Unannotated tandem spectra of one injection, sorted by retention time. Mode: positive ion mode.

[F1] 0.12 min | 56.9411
55.934	999
56.933	91

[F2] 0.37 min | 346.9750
53.037	820
56.944	305
66.031	341
67.040	218
70.064	403
70.958	347
78.036	250
80.053	335
80.961	213
82.051	322
83.059	999
84.077	248
96.975	186
97.073	620
107.973	192
110.069	629
111.074	578
112.920	174
134.065	260
139.084	256
145.056	180
146.053	282

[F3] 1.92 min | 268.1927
53.032	239
65.032	299
66.038	306
77.029	996
80.039	448
91.042	225
92.039	199
106.054	206
107.048	357
114.029	148
115.039	158
117.042	463
118.050	557
128.046	419
139.034	277
140.043	164
141.054	212
166.045	135
167.052	999
168.062	708
181.063	144
182.072	253

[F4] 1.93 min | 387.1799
51.016	31
54.033	22
66.040	21
69.024	30
77.029	293
78.031	20
79.045	448
91.043	105
103.042	195
105.057	999
106.063	43
119.037	27

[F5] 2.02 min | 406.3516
55.048	245
56.044	72
57.063	468
58.058	193
58.067	103
68.041	188
69.061	90
70.057	999
71.061	51
71.076	100
82.054	123
84.069	80
86.086	250
88.066	68
89.047	87
100.063	39
102.030	131
146.098	103
148.901	146
208.102	75
273.094	83
338.711	46

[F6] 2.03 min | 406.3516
55.036	27
55.047	196
56.042	24
57.062	585
58.064	65
67.038	124
70.057	999
71.075	142
72.074	26
73.073	79
84.073	178
86.083	20
88.065	97
100.059	77
146.101	52
165.045	127

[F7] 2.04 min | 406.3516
55.037	58
55.047	100
56.043	92
57.025	101
57.063	496
58.058	282
68.041	129
70.058	999
72.076	76
88.063	130
97.083	29
98.044	87
100.067	29
102.079	63
110.046	90
196.060	48
197.081	45
210.205	44

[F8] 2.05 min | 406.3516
55.049	34
57.062	447
58.060	158
59.066	38
68.037	53
70.057	999
71.057	26
72.069	104
81.061	36
87.087	94
88.062	36
89.070	36
92.037	99
102.080	160
111.047	186
149.154	44
262.084	53

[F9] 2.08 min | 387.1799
51.017	26
77.030	393
79.045	389
80.047	22
91.043	45
103.043	250
105.058	999
106.062	53

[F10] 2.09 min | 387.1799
51.017	36
53.032	22
65.030	50
77.030	437
78.032	29
79.046	314
80.045	27
91.043	86
103.043	208
105.059	999
106.061	115
119.036	20

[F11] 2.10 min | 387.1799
51.018	22
65.031	31
77.029	228
78.032	45
79.045	406
91.044	66
103.042	177
104.047	56
105.058	999
106.063	70

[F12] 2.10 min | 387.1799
51.015	25
53.032	56
65.030	47
77.029	465
78.030	30
79.045	490
80.047	81
91.042	40
103.041	248
104.046	28
105.058	999
106.060	67

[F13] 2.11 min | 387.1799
57.064	66
77.030	537
79.045	536
80.048	87
91.045	74
103.042	280
104.045	35
105.058	999
106.062	99

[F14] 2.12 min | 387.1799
51.017	45
55.048	42
57.063	82
65.031	40
68.049	21
69.025	21
77.031	452
78.034	90
79.046	508
80.048	54
88.011	22
91.042	187
103.043	359
104.052	23
105.058	999
106.061	129
117.059	26
119.035	38
128.046	32

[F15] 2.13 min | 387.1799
51.016	45
55.045	30
57.062	121
65.033	23
77.029	633
78.030	32
79.045	567
91.042	91
93.018	27
94.051	35
96.981	22
98.973	32
103.042	200
104.047	48
105.057	999
106.059	143
115.037	22
116.038	25
174.992	27
196.069	27

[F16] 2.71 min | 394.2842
55.048	749
57.063	133
65.031	147
80.042	180
92.040	226
93.047	889
94.050	165
105.037	115
106.017	118
106.037	133
107.048	781
108.059	118
118.037	118
118.051	127
120.067	316
134.032	326
167.055	196
168.061	147
169.066	127
182.063	110
183.072	797
184.081	999

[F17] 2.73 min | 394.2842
55.054	408
80.046	138
92.048	365
93.055	999
106.029	153
107.060	553
117.055	119
118.052	180
120.076	304
129.068	89
133.042	82
134.048	363
135.092	59
167.072	156
168.078	78
169.085	75
181.077	170
182.082	134
183.090	521
184.101	738
185.100	143
211.076	78

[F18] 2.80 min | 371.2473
156.078	21
157.087	102
158.096	81
182.096	65
184.110	150
185.108	21
198.127	22
323.149	22
325.172	66
339.186	999
340.188	360
341.194	33

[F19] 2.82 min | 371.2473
131.069	26
157.086	177
158.094	134
159.099	23
182.095	124
183.102	28
184.112	125
185.114	33
198.127	40
323.154	22
325.166	91
326.176	36
339.183	999
340.188	278
341.189	32
355.215	32

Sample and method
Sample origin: Antarctic bacteria
MS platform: Agilent QTOF
Preparation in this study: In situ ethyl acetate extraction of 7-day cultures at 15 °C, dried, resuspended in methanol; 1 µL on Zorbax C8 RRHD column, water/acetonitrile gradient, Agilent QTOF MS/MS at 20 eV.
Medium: M2
Treatment: lipopolysaccharide (LPS)
Data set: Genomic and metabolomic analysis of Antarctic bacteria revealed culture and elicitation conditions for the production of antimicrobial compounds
